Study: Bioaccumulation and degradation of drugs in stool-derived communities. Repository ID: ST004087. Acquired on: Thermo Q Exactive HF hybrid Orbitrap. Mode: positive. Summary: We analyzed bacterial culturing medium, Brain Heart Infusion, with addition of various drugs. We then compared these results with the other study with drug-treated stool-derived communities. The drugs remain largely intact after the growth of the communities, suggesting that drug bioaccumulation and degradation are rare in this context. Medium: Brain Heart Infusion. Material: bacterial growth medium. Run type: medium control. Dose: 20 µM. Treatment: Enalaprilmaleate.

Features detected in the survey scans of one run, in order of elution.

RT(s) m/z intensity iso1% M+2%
157 776.4249 5.3e5 127 -
157 568.2725 5.0e5 - -
157 513.3029 4.9e5 - -
157 122.0813 4.7e5 - -
157 188.1049 4.5e5 - -
157 298.1377 4.5e5 - -
157 435.2717 4.4e5 - -
157 505.2140 4.4e5 - -
157 431.2499 4.4e5 - -
157 821.3861 4.0e5 - -
157 663.3825 3.9e5 - -
157 272.1241 3.7e5 - -
158 217.0819 3.9e6 - -
158 247.1402 2.5e6 - -
158 506.2986 1.2e6 34 -
158 336.1587 1.1e6 - -
158 408.1980 7.8e5 - -
158 520.2978 6.8e5 - -
158 256.1293 6.2e5 - -
158 181.0608 3.4e5 - -
158 253.1124 3.3e5 - -
158 303.1453 4.2e6 - -
158 279.1374 4.2e6 - -
158 856.4416 4.1e6 44 13
158 277.0854 3.4e6 11 -
158 578.2852 2.6e6 27 -
158 518.2462 9.9e5 - -
158 761.4360 9.4e5 112 -
158 878.4233 8.0e5 - -
158 321.1851 5.9e5 - -
158 329.1457 5.7e5 - -
158 342.1553 5.3e5 - -
158 484.3243 5.1e5 - -
158 848.9295 5.1e5 97 -
158 145.0971 4.6e5 - -
158 376.1535 4.4e5 - -
158 331.1611 4.0e5 - -
158 367.1710 3.7e5 - -
158 351.1656 3.6e5 - -
158 289.1869 3.4e5 - -
158 356.1931 3.3e5 - -
159 366.2137 3.3e6 - -
159 337.6792 2.6e6 31 -
159 504.2462 1.7e6 23 -
159 436.2166 1.6e6 - -
159 280.0906 1.3e6 - -
159 239.1503 1.0e6 - -
159 171.0765 9.8e5 - -
159 341.1823 8.3e5 - -
159 393.2496 7.7e5 - -
159 265.1218 7.4e5 - -
159 535.2507 6.0e5 - -
159 280.1297 5.7e5 - -
159 517.2623 4.9e5 - -
159 228.0979 4.6e5 - -
159 466.2067 4.2e5 - -
159 556.3093 3.9e5 - -
159 74.9282 3.8e5 - -
159 171.1128 3.8e5 - -
159 143.1180 3.5e5 - -
159 288.1667 3.5e5 - -
159 340.1615 3.3e5 - -
159 557.2752 3.2e5 - -
159 237.0904 3.7e6 - -
159 282.1425 1.7e6 - -
159 310.1673 1.2e6 - -
159 198.0740 9.6e5 - -
159 259.1290 8.4e5 - -
159 447.2276 8.3e5 42 -
159 433.1934 7.9e5 - -
159 104.5818 7.5e5 - -
159 74.9268 7.2e5 - -
159 65.0394 6.3e5 - -
159 114.1028 5.4e5 - -
159 507.2125 5.3e5 - -
159 400.1978 4.7e5 - -
159 320.1244 4.5e5 - -
159 126.0915 4.5e5 - -
159 110.0603 3.8e5 - -
159 355.1614 3.7e5 - -
159 129.0548 3.6e5 - -
159 220.1313 3.5e5 - -
159 239.1026 4.4e6 13 -
159 130.0864 3.5e6 - -
159 112.0760 2.7e6 - -
159 130.0500 1.7e6 - -
159 347.1562 1.7e6 - -
159 84.0812 1.3e6 - -
159 391.2295 1.3e6 - -
159 194.1652 1.2e6 - -
159 400.2189 1.0e6 - -
159 254.1865 9.4e5 - -
159 559.3209 9.0e5 - -
159 216.0979 8.8e5 - -
159 307.1612 7.8e5 - -
159 340.1983 7.4e5 - -
159 445.2294 7.4e5 - -
159 265.0586 6.3e5 - -
159 315.1553 6.1e5 - -
159 300.1664 5.8e5 - -
159 474.2559 5.7e5 - -
159 65.0405 5.1e5 - -
159 318.1298 5.0e5 - -
159 350.1746 4.9e5 - -
159 269.1244 4.7e5 - -
159 513.3400 4.4e5 - -
159 107.0610 4.3e5 - -
159 519.3138 4.2e5 - -
159 177.0885 3.6e5 - -
159 687.4039 3.6e5 - -
159 444.3179 3.3e5 - -
159 107.0632 3.3e5 - -
160 331.1977 3.9e6 12 -
160 158.0813 1.9e6 - -
160 133.0739 1.6e6 - -
160 528.2656 1.4e6 35 -
160 350.1381 1.2e6 - -
160 114.0664 7.0e5 - -
160 852.4984 6.4e5 - -
160 147.0764 6.4e5 - -
160 500.2714 4.5e5 - -
160 517.2983 3.4e5 - -
160 267.1089 4.3e6 16 -
160 198.0874 4.2e6 - -
160 359.2654 3.7e6 - -
160 264.1014 1.6e6 - -
160 374.1383 8.4e5 - -
160 475.2521 8.4e5 - -
160 531.2779 7.8e5 - -
160 254.1114 7.7e5 - -
160 342.2137 6.7e5 - -
160 433.2293 5.7e5 - -
160 131.0816 5.2e5 - -
160 812.4515 5.0e5 - -
160 590.3030 4.6e5 - -
160 310.6689 4.4e5 - -
160 255.1452 4.2e5 - -
160 442.2408 4.1e5 - -
160 69.8116 3.6e5 - -
160 412.2187 3.4e5 - -
161 575.2825 4.5e6 37 9
161 527.2465 2.8e6 17 -
161 281.1133 2.4e6 19 -
161 279.1010 2.4e6 - -
161 619.3274 1.8e6 37 -
161 465.2821 1.7e6 21 -
161 562.2543 1.6e6 29 -
161 366.1637 1.6e6 - -
161 458.2610 1.4e6 - -
161 401.2030 1.3e6 - -
161 488.2715 9.6e5 - -
161 266.1864 8.8e5 - -
161 195.1129 8.8e5 - -
161 340.1495 8.4e5 - -
161 164.0918 6.9e5 - -
161 275.1238 6.8e5 - -
161 423.2350 5.9e5 - -
161 464.2143 5.6e5 - -
161 773.4307 5.1e5 - -
161 412.1832 4.9e5 - -
161 183.1128 3.4e5 - -
161 173.1286 3.3e5 - -
161 244.1293 4.5e6 12 -
161 373.2810 3.1e6 20 -
161 157.0609 1.9e6 - -
161 277.1395 1.9e6 - -
161 262.1287 1.3e6 - -
161 230.1137 1.1e6 - -
161 325.1489 9.1e5 - -
161 314.1711 7.8e5 - -
161 589.3197 7.6e5 - -
161 407.2655 7.5e5 - -
161 687.3563 7.1e5 - -
161 370.2086 6.6e5 - -
161 403.2187 6.6e5 - -
161 499.2877 5.6e5 - -
161 86.0443 5.2e5 - -
161 136.0618 3.9e5 - -
161 306.1660 4.1e6 14 -
161 233.1497 2.1e6 - -
161 268.1268 1.5e6 - -
161 546.2771 1.5e6 - -
161 133.0609 1.1e6 - -
161 388.1350 9.2e5 - -
161 382.2449 8.3e5 - -
161 491.2825 6.8e5 - -
161 388.2077 5.8e5 - -
161 242.1136 5.3e5 - -
161 857.4258 5.1e5 - -
161 61.5356 5.0e5 - -
161 316.1773 4.9e5 - -
161 485.2720 4.4e5 - -
161 123.0555 4.2e5 - -
161 245.0970 3.7e5 - -
162 290.1711 4.5e6 11 -
162 497.2720 4.5e6 20 -
162 528.2303 3.1e6 21 -
162 423.1978 2.6e6 18 -
162 271.1289 1.8e6 - -
162 280.2020 1.7e6 - -
162 374.2034 1.4e6 - -
162 527.2814 9.5e5 - -
162 276.1377 9.2e5 - -
162 472.2399 7.8e5 - -
162 199.1078 7.6e5 - -
162 158.1176 7.1e5 - -
162 212.1030 6.4e5 - -
162 460.2404 5.9e5 - -
162 273.1445 5.3e5 - -
162 339.1651 5.2e5 - -
162 459.2449 5.2e5 - -
162 425.2506 5.1e5 - -
162 563.3032 4.8e5 - -
162 541.3454 4.4e5 - -
162 61.5365 4.2e5 - -
162 524.2470 4.0e5 - -
162 437.2032 4.3e6 27 -
162 83.0608 2.5e6 - -
162 635.2832 1.2e6 41 -
162 363.1512 9.4e5 - -
162 565.2615 9.1e5 - -
162 418.2297 8.6e5 - -
162 67.2894 8.3e5 - -
162 391.2188 8.1e5 - -
162 377.2034 7.6e5 - -
162 328.1979 7.6e5 - -
162 530.2952 7.1e5 - -
162 492.2664 6.6e5 - -
162 508.2392 6.5e5 - -
162 419.2137 6.5e5 - -
162 67.2906 6.3e5 - -
162 360.1877 6.1e5 - -
162 372.1880 5.1e5 - -
162 337.1996 5.1e5 - -
162 210.0432 4.9e5 - -
162 367.1978 4.6e5 - -
162 399.2234 3.9e5 - -
162 330.1661 3.8e5 - -
162 603.2806 3.6e5 - -
163 315.1662 4.4e6 - -
163 755.3936 3.4e6 37 -
163 214.1186 2.2e6 - -
163 278.1166 2.1e6 - -
163 84.0448 1.7e6 - -
163 333.1767 1.5e6 - -
163 892.4462 9.9e5 97 -
163 244.1657 8.4e5 - -
163 646.3402 7.7e5 - -
163 415.2187 6.8e5 - -
163 385.2083 6.7e5 - -
163 206.1023 6.4e5 - -
163 671.3506 6.2e5 60 -
163 404.2139 5.7e5 - -
163 336.1792 5.6e5 - -
163 451.2653 5.6e5 - -
163 338.1463 5.3e5 - -
163 432.2455 5.3e5 - -
163 215.1027 5.2e5 - -
163 503.2826 5.2e5 - -
163 443.2250 5.0e5 - -
163 448.2405 4.6e5 - -
163 504.2660 4.2e5 - -
163 777.3747 3.9e5 - -
163 148.0604 3.6e5 - -
163 337.1498 3.4e5 - -
163 586.3198 3.2e5 - -
163 466.2274 3.4e6 27 -
163 456.3182 2.0e6 34 -
163 381.1872 1.5e6 - -
163 311.1238 1.4e6 - -
163 368.2301 1.0e6 - -
163 373.2558 1.0e6 - -
163 288.1555 9.3e5 - -
163 879.4563 8.4e5 61 -
163 513.3400 7.6e5 - -
163 296.1242 7.5e5 - -
163 506.2338 7.4e5 - -
163 665.3137 7.0e5 42 -
163 529.2976 6.0e5 - -
163 606.2978 4.8e5 - -
163 174.0874 4.4e5 - -
163 143.0816 4.1e5 - -
163 286.1761 3.5e5 - -
163 98.0604 3.3e5 - -
163 244.0938 4.4e6 - -
163 348.1767 3.6e6 18 -
163 184.0717 2.5e6 - -
163 118.0653 1.6e6 - -
163 337.1606 1.1e6 - -
163 545.2359 8.8e5 - -
163 421.2557 7.3e5 - -
163 297.1082 7.2e5 - -
163 260.1243 6.1e5 - -
163 419.2430 5.8e5 - -
163 272.1242 4.6e5 - -
163 393.1780 4.4e5 - -
163 61.0402 3.8e5 - -
163 300.1555 3.4e5 - -
163 557.2932 3.4e5 - -
164 304.1504 4.5e6 14 -
164 244.6471 2.7e6 43 -
164 571.3089 2.4e6 25 -
164 431.2137 1.9e6 - -
164 301.1506 1.9e6 - -
164 488.2876 1.7e6 - -
164 95.0607 1.6e6 - -
164 134.0812 1.5e6 - -
164 359.1927 1.4e6 - -
164 162.0761 1.4e6 - -
164 422.2134 1.3e6 - -
164 361.2083 1.0e6 - -
164 391.2348 1.0e6 28 -
164 152.0568 7.3e5 - -
164 430.3024 6.1e5 - -
164 290.1347 5.9e5 - -
164 609.2278 5.6e5 - -
164 413.2028 5.4e5 - -
164 472.2041 5.2e5 - -
164 314.1817 4.5e5 - -
164 461.2238 3.6e5 - -
164 278.1238 3.4e5 - -
164 430.2298 4.2e6 21 -
164 390.1869 4.0e6 - -
164 320.1816 2.8e6 - -
164 376.1716 2.8e6 13 -
164 528.2664 2.2e6 29 -
164 362.1922 1.8e6 - -
164 450.2559 1.7e6 - -
164 662.3255 1.7e6 30 -
164 501.2669 1.3e6 - -
164 458.2244 1.2e6 - -
164 345.1765 1.2e6 - -
164 284.1969 1.2e6 - -
164 868.4040 9.1e5 49 -
164 282.1811 7.6e5 - -
164 338.1357 7.0e5 - -
164 385.2558 6.6e5 - -
164 193.1316 6.6e5 - -
164 188.0916 5.9e5 - -
164 835.4166 5.6e5 - -
164 269.1243 4.7e5 - -
164 239.1138 4.6e5 - -
164 567.2756 4.5e5 - -
164 224.1128 4.5e5 - -
164 354.2136 4.0e5 - -
164 447.2086 3.9e5 - -
164 352.1984 3.8e5 - -
164 547.2750 3.2e5 - -
165 357.1769 3.3e6 - -
165 91.5521 2.2e6 - -
165 110.0715 2.1e6 - -
165 212.1757 1.7e6 - -
165 91.5540 1.6e6 - -
165 416.2866 1.5e6 23 -
165 251.1502 1.5e6 - -
165 478.2300 1.5e6 26 -
165 559.3272 9.9e5 33 -
165 516.2667 8.1e5 - -
165 386.2034 7.4e5 - -
165 515.2833 7.4e5 - -
165 313.1434 7.1e5 - -
165 471.2564 7.1e5 - -
165 387.1512 6.6e5 - -
165 223.1554 5.8e5 - -
165 288.1665 5.7e5 - -
165 234.1239 5.7e5 - -
165 149.0234 5.3e5 - -
165 638.4235 4.9e5 - -
165 458.3088 4.5e5 - -
165 280.1672 3.9e5 - -
165 91.8030 3.7e5 - -
165 359.2653 3.9e6 18 -
165 310.1400 3.3e6 - -
165 157.0972 2.2e6 - -
165 595.3201 1.5e6 - -
165 129.1024 1.4e6 - -
165 316.1504 1.3e6 - -
165 543.2771 1.2e6 - -
165 275.1353 1.2e6 - -
165 393.2499 1.1e6 - -
165 218.1138 9.8e5 - -
165 64.7019 8.8e5 - -
165 328.1979 8.7e5 - -
165 295.2493 8.0e5 - -
165 474.3284 7.6e5 - -
165 284.1220 6.8e5 - -
165 322.1434 6.5e5 - -
165 182.9852 5.3e5 - -
165 227.1390 5.0e5 - -
165 388.1951 4.7e5 - -
165 496.7621 4.2e5 - -
165 490.2509 4.1e5 - -
165 377.2218 4.0e5 - -
165 240.1707 3.9e5 - -
165 476.2619 3.7e5 - -
165 302.1456 3.6e5 - -
165 155.0927 3.4e5 - -
165 225.1234 3.2e5 - -
165 573.3145 2.1e6 34 -
165 231.1107 1.8e6 - -
